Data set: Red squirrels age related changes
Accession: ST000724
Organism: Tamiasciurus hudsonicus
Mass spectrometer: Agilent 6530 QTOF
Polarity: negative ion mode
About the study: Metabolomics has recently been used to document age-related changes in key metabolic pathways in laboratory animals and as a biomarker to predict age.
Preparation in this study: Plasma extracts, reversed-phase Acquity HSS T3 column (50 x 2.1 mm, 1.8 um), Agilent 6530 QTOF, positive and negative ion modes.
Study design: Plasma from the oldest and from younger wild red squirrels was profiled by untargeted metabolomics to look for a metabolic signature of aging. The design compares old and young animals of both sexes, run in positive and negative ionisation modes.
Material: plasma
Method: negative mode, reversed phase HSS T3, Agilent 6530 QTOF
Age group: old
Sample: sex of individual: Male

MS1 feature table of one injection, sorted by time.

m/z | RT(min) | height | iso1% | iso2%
488.280 | 24.67 | 2.5e3 | - | -
519.403 | 24.67 | 2.0e3 | - | -
528.273 | 24.67 | 1.9e3 | - | -
890.466 | 24.67 | 1.7e3 | - | -
221.947 | 24.67 | 1.7e3 | - | -
607.458 | 24.67 | 1.6e3 | - | -
653.500 | 24.67 | 1.3e3 | - | -
738.515 | 24.68 | 7.0e3 | 48 | -
843.576 | 24.68 | 6.5e3 | - | -
798.596 | 24.68 | 6.2e3 | 65 | -
714.511 | 24.68 | 6.0e3 | - | -
788.532 | 24.68 | 5.2e3 | - | -
744.552 | 24.68 | 4.7e3 | 50 | -
771.532 | 24.68 | 4.7e3 | - | -
192.929 | 24.68 | 4.6e3 | - | -
507.273 | 24.68 | 3.9e3 | 34 | -
679.518 | 24.68 | 3.8e3 | 53 | -
797.550 | 24.68 | 3.3e3 | - | -
715.532 | 24.68 | 3.2e3 | 71 | -
850.565 | 24.68 | 3.1e3 | - | -
794.560 | 24.68 | 2.7e3 | 61 | -
595.453 | 24.68 | 2.4e3 | - | -
148.929 | 24.68 | 2.4e3 | - | -
782.538 | 24.68 | 2.0e3 | 60 | 73
961.756 | 24.68 | 2.0e3 | 56 | -
194.923 | 24.68 | 1.9e3 | - | -
921.580 | 24.68 | 1.9e3 | - | -
935.740 | 24.68 | 1.6e3 | - | -
894.450 | 24.68 | 1.5e3 | - | -
702.511 | 24.68 | 1.4e3 | - | -
281.248 | 24.68 | 1.4e3 | - | -
672.499 | 24.68 | 1.3e3 | - | -
982.735 | 24.68 | 1.3e3 | - | -
669.487 | 24.68 | 1.3e3 | - | -
146.926 | 24.69 | 6.3e3 | - | -
755.543 | 24.69 | 5.1e3 | 53 | -
504.269 | 24.69 | 5.1e3 | - | -
789.549 | 24.69 | 4.8e3 | - | -
788.538 | 24.69 | 4.6e3 | - | -
179.055 | 24.69 | 4.3e3 | - | -
844.565 | 24.69 | 4.2e3 | - | -
283.264 | 24.69 | 4.0e3 | - | -
657.478 | 24.69 | 4.0e3 | - | -
845.552 | 24.69 | 3.7e3 | - | -
255.233 | 24.69 | 3.7e3 | 19 | -
987.716 | 24.69 | 3.2e3 | 66 | -
658.493 | 24.69 | 2.4e3 | - | -
945.774 | 24.69 | 2.4e3 | 71 | -
225.061 | 24.69 | 2.3e3 | - | -
190.928 | 24.69 | 2.3e3 | - | -
989.729 | 24.69 | 2.2e3 | 70 | -
327.187 | 24.69 | 2.1e3 | - | -
599.321 | 24.69 | 1.9e3 | - | -
705.542 | 24.69 | 1.7e3 | 73 | -
391.288 | 24.69 | 1.7e3 | 40 | -
566.277 | 24.69 | 1.7e3 | - | -
647.449 | 24.69 | 1.7e3 | - | -
431.194 | 24.69 | 1.5e3 | - | -
403.164 | 24.69 | 1.5e3 | - | -
911.572 | 24.69 | 1.4e3 | - | -
279.232 | 24.69 | 1.3e3 | - | -
820.547 | 24.70 | 7.9e3 | 55 | 26
119.036 | 24.70 | 6.2e3 | - | -
571.291 | 24.70 | 3.7e3 | 31 | -
621.306 | 24.70 | 3.5e3 | 30 | -
542.289 | 24.70 | 3.3e3 | 48 | -
912.463 | 24.70 | 3.2e3 | 59 | -
102.935 | 24.70 | 3.1e3 | - | -
562.296 | 24.70 | 3.0e3 | 44 | -
323.220 | 24.70 | 2.4e3 | - | -
351.251 | 24.70 | 2.4e3 | - | -
751.544 | 24.70 | 2.3e3 | - | -
337.207 | 24.70 | 2.2e3 | - | -
530.275 | 24.70 | 1.9e3 | - | -
478.296 | 24.70 | 1.9e3 | - | -
801.559 | 24.70 | 1.7e3 | - | -
180.899 | 24.70 | 1.6e3 | - | -
757.563 | 24.70 | 1.6e3 | - | -
871.567 | 24.70 | 1.5e3 | - | -
377.272 | 24.70 | 1.5e3 | - | -
978.725 | 24.70 | 1.5e3 | - | -
293.180 | 24.70 | 1.3e3 | - | -
758.548 | 24.70 | 1.3e3 | 68 | -
784.547 | 24.70 | 1.3e3 | 66 | -
805.576 | 24.70 | 1.3e3 | - | -
307.195 | 24.70 | 1.3e3 | - | -
483.274 | 24.71 | 7.4e3 | 27 | -
826.562 | 24.71 | 4.8e3 | 57 | -
110.976 | 24.71 | 3.8e3 | - | -
985.701 | 24.71 | 2.8e3 | 74 | -
674.514 | 24.71 | 2.5e3 | 40 | -
505.264 | 24.71 | 2.2e3 | - | -
977.689 | 24.71 | 1.9e3 | - | -
727.545 | 24.71 | 1.6e3 | - | -
796.539 | 24.71 | 1.5e3 | - | -
979.716 | 24.71 | 1.5e3 | - | -
975.677 | 24.71 | 1.3e3 | - | -
326.187 | 24.72 | 5.2e3 | - | -
339.201 | 24.72 | 3.8e3 | 30 | -
760.531 | 24.72 | 3.8e3 | 64 | 99
763.549 | 24.72 | 2.5e3 | - | -
868.557 | 24.72 | 1.8e3 | - | -
916.621 | 24.72 | 1.6e3 | - | -
944.639 | 24.72 | 1.6e3 | - | -
874.446 | 24.72 | 1.4e3 | - | -
718.529 | 24.72 | 1.3e3 | - | -
518.289 | 24.72 | 7.3e3 | 30 | -
575.499 | 24.72 | 6.7e3 | - | -
145.926 | 24.72 | 3.3e3 | - | -
512.282 | 24.72 | 2.5e3 | - | -
691.527 | 24.72 | 2.5e3 | 48 | 34
906.596 | 24.72 | 2.4e3 | 69 | -
860.420 | 24.72 | 2.4e3 | - | -
566.267 | 24.72 | 2.0e3 | 40 | -
136.894 | 24.72 | 1.9e3 | - | -
506.252 | 24.72 | 1.6e3 | - | -
787.557 | 24.72 | 1.4e3 | - | -
591.457 | 24.72 | 1.4e3 | - | -
142.929 | 24.72 | 1.3e3 | - | -
134.892 | 24.73 | 5.1e3 | - | -
690.509 | 24.73 | 3.6e3 | - | -
770.546 | 24.73 | 3.4e3 | - | -
836.571 | 24.73 | 3.4e3 | 60 | 38
633.474 | 24.73 | 2.8e3 | 48 | -
98.939 | 24.73 | 2.4e3 | - | -
623.445 | 24.73 | 2.1e3 | - | -
552.271 | 24.73 | 1.7e3 | - | -
118.925 | 24.73 | 1.6e3 | - | -
738.621 | 24.74 | 5.7e3 | 52 | -
851.622 | 24.74 | 2.1e3 | - | -
618.523 | 24.75 | 3.3e3 | 51 | 50
914.529 | 24.75 | 1.5e3 | 60 | -
658.559 | 24.75 | 1.5e3 | - | -
846.551 | 24.76 | 6.3e3 | 46 | -
884.564 | 24.78 | 8.1e3 | - | -
806.549 | 24.79 | 7.0e3 | 50 | 52
362.947 | 24.79 | 1.6e3 | - | -
952.551 | 24.79 | 1.5e3 | - | -
171.945 | 24.79 | 1.5e3 | - | -
102.946 | 24.79 | 1.4e3 | - | -
159.948 | 24.80 | 1.7e3 | - | -
922.581 | 24.82 | 3.7e3 | 52 | 21
831.584 | 24.82 | 2.6e3 | 29 | -
710.513 | 24.82 | 1.8e3 | 49 | -
820.551 | 24.82 | 4.0e3 | 45 | 17
586.499 | 24.82 | 2.7e3 | 44 | 49
845.565 | 24.83 | 1.7e3 | - | -
880.576 | 24.84 | 1.9e3 | 55 | -
803.593 | 24.85 | 1.8e3 | - | -
866.589 | 24.85 | 1.3e3 | 68 | -
801.613 | 24.86 | 7.9e3 | - | -
713.548 | 24.87 | 1.5e3 | - | -
790.548 | 24.87 | 7.6e3 | 50 | 30
173.930 | 24.87 | 6.8e3 | - | -
744.553 | 24.91 | 2.1e3 | 52 | -
890.524 | 24.92 | 2.7e3 | 62 | -
754.539 | 24.92 | 2.6e3 | 58 | -
727.547 | 24.92 | 1.7e3 | - | -
435.345 | 24.92 | 6.3e3 | 29 | -
368.360 | 24.92 | 5.0e3 | 15 | -
797.550 | 24.92 | 4.5e3 | 31 | -
515.289 | 24.92 | 2.6e3 | 34 | 35
738.517 | 24.92 | 1.3e3 | 44 | -
683.487 | 24.92 | 1.3e3 | - | -
496.286 | 24.93 | 4.9e3 | - | -
940.549 | 24.94 | 2.8e3 | 44 | -
934.537 | 24.94 | 1.3e3 | 61 | -
102.952 | 24.94 | 1.3e3 | - | -
540.313 | 24.95 | 2.0e3 | 45 | -
159.946 | 24.95 | 1.4e3 | - | -
857.548 | 24.95 | 1.3e3 | - | -
862.549 | 24.96 | 3.5e3 | 48 | -
362.946 | 24.96 | 1.6e3 | - | -
802.568 | 24.96 | 1.3e3 | - | -
231.931 | 24.97 | 2.3e3 | - | -
777.608 | 24.97 | 1.9e3 | - | -
736.528 | 24.97 | 7.0e3 | 48 | -
174.955 | 24.97 | 3.8e3 | - | -
827.626 | 24.97 | 2.0e3 | - | -
906.586 | 24.97 | 1.9e3 | 66 | 31
119.908 | 24.97 | 1.9e3 | - | -
936.549 | 24.99 | 1.9e3 | 51 | -
964.540 | 24.99 | 1.4e3 | 69 | -
173.957 | 25.00 | 4.9e3 | - | -
218.954 | 25.01 | 2.5e3 | - | -
818.565 | 25.01 | 1.5e3 | 59 | -
858.528 | 25.02 | 3.7e3 | 51 | 19
752.551 | 25.02 | 1.9e3 | - | -
203.972 | 25.02 | 1.6e3 | - | -
134.891 | 25.02 | 1.4e3 | - | -
242.943 | 25.02 | 1.3e3 | - | -
789.611 | 25.02 | 5.8e3 | - | -
163.898 | 25.02 | 2.0e3 | - | -
882.597 | 25.02 | 1.8e3 | - | -
898.580 | 25.03 | 5.8e3 | 50 | 20
842.592 | 25.03 | 4.6e3 | 58 | -
147.927 | 25.03 | 1.5e3 | - | -
349.250 | 25.03 | 1.5e3 | - | -
922.580 | 25.05 | 6.6e3 | 51 | 20
712.529 | 25.06 | 4.6e3 | - | -
